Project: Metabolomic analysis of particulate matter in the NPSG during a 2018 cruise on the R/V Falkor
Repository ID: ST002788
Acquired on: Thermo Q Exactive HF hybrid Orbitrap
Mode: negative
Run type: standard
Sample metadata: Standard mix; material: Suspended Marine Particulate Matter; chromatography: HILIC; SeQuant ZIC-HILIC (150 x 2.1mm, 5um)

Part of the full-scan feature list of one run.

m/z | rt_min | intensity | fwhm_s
65.013 | 11.91 | 5.8e5 | 8
92.024 | 11.91 | 4.8e5 | 4
136.051 | 11.91 | 4.5e5 | 4
163.062 | 11.91 | 3.7e5 | 19
66.009 | 11.91 | 3.3e5 | 16
159.067 | 11.91 | 3.0e5 | 4
150.066 | 11.91 | 3.0e5 | 18
157.051 | 11.91 | 2.9e5 | 25
107.024 | 11.91 | 2.8e5 | 17
110.035 | 11.91 | 2.7e5 | 12
65.997 | 11.91 | 2.5e5 | 17
108.019 | 11.91 | 2.1e5 | 17
177.077 | 11.91 | 2.1e5 | 10
97.040 | 11.91 | 1.7e5 | 35
125.034 | 11.91 | 1.6e5 | 22
99.019 | 11.91 | 1.6e5 | 36
114.018 | 11.91 | 1.6e5 | 38
76.997 | 11.91 | 1.2e5 | 13
198.955 | 11.91 | 1.1e5 | 20
96.008 | 11.91 | 1.1e5 | 13
101.034 | 11.91 | 8.9e4 | 12
117.091 | 11.91 | 8.5e4 | 14
312.397 | 11.92 | 8.9e4 | 18
173.009 | 11.92 | 7.9e4 | 4
114.972 | 11.92 | 7.3e4 | 8
61.017 | 11.94 | 2.8e5 | 10
267.048 | 11.95 | 3.0e5 | 14
61.036 | 11.95 | 1.9e5 | 14
134.984 | 11.95 | 1.2e5 | 31
61.009 | 11.97 | 1.6e5 | 23
90.009 | 11.98 | 1.9e5 | 13
156.942 | 11.98 | 1.1e5 | 6
185.082 | 12.00 | 1.2e5 | 7
105.935 | 12.03 | 1.5e5 | 81
183.067 | 12.04 | 8.5e4 | 7
61.027 | 12.06 | 2.7e5 | 14
117.003 | 12.06 | 1.4e5 | 4
89.023 | 12.06 | 9.7e4 | 18
173.008 | 12.06 | 9.3e4 | 7
61.036 | 12.09 | 1.7e5 | 16
311.897 | 12.09 | 1.1e5 | 16
94.963 | 12.09 | 1.0e5 | 18
580.034 | 12.10 | 2.3e5 | 12
61.010 | 12.10 | 1.8e5 | 9
194.969 | 12.10 | 1.2e5 | 44
116.024 | 12.12 | 8.4e4 | 13
310.898 | 12.13 | 1.2e5 | 7
158.963 | 12.13 | 8.9e4 | 11
60.869 | 12.15 | 4.8e5 | 6
177.040 | 12.15 | 1.4e5 | 20
134.985 | 12.15 | 1.2e5 | 33
92.959 | 12.15 | 1.1e5 | 14
66.009 | 12.16 | 3.8e5 | 7
108.019 | 12.16 | 2.1e5 | 7
227.325 | 12.16 | 1.8e5 | 23
61.005 | 12.16 | 1.6e5 | 15
60.979 | 12.16 | 1.4e5 | 17
127.039 | 12.16 | 1.3e5 | 42
256.947 | 12.16 | 1.1e5 | 50
173.082 | 12.16 | 9.8e4 | 8
214.989 | 12.18 | 3.0e5 | 12
157.015 | 12.18 | 1.3e5 | 69
158.996 | 12.19 | 2.4e5 | 9
77.053 | 12.19 | 1.5e5 | 10
272.981 | 12.19 | 8.6e4 | 8
213.149 | 12.19 | 7.8e4 | 6
172.976 | 12.22 | 3.6e5 | 27
78.918 | 12.22 | 1.3e5 | 49
80.964 | 12.24 | 4.0e5 | 22
93.033 | 12.24 | 2.8e5 | 93
61.009 | 12.24 | 1.7e5 | 28
60.974 | 12.24 | 1.6e5 | 23
61.009 | 12.24 | 1.2e5 | 11
74.032 | 12.25 | 1.9e5 | 15
161.081 | 12.25 | 1.2e5 | 24
185.082 | 12.27 | 8.9e4 | 10
158.963 | 12.27 | 7.5e4 | 11
122.035 | 12.28 | 5.3e5 | 4
130.040 | 12.28 | 5.0e5 | 8
134.035 | 12.28 | 4.8e5 | 4
68.013 | 12.28 | 4.8e5 | 7
82.029 | 12.28 | 4.7e5 | 4
163.062 | 12.28 | 4.7e5 | 7
148.051 | 12.28 | 4.5e5 | 6
136.051 | 12.28 | 4.2e5 | 4
171.067 | 12.28 | 4.1e5 | 7
65.997 | 12.28 | 4.0e5 | 6
81.045 | 12.28 | 3.9e5 | 4
157.051 | 12.28 | 3.9e5 | 4
82.040 | 12.28 | 3.7e5 | 7
90.009 | 12.28 | 3.6e5 | 4
123.055 | 12.28 | 3.5e5 | 7
175.062 | 12.28 | 3.5e5 | 4
107.024 | 12.28 | 3.1e5 | 4
86.023 | 12.28 | 3.0e5 | 9
124.051 | 12.28 | 2.8e5 | 4
108.019 | 12.28 | 2.7e5 | 5
93.008 | 12.28 | 2.5e5 | 4
162.066 | 12.28 | 2.4e5 | 11
111.055 | 12.28 | 2.3e5 | 5
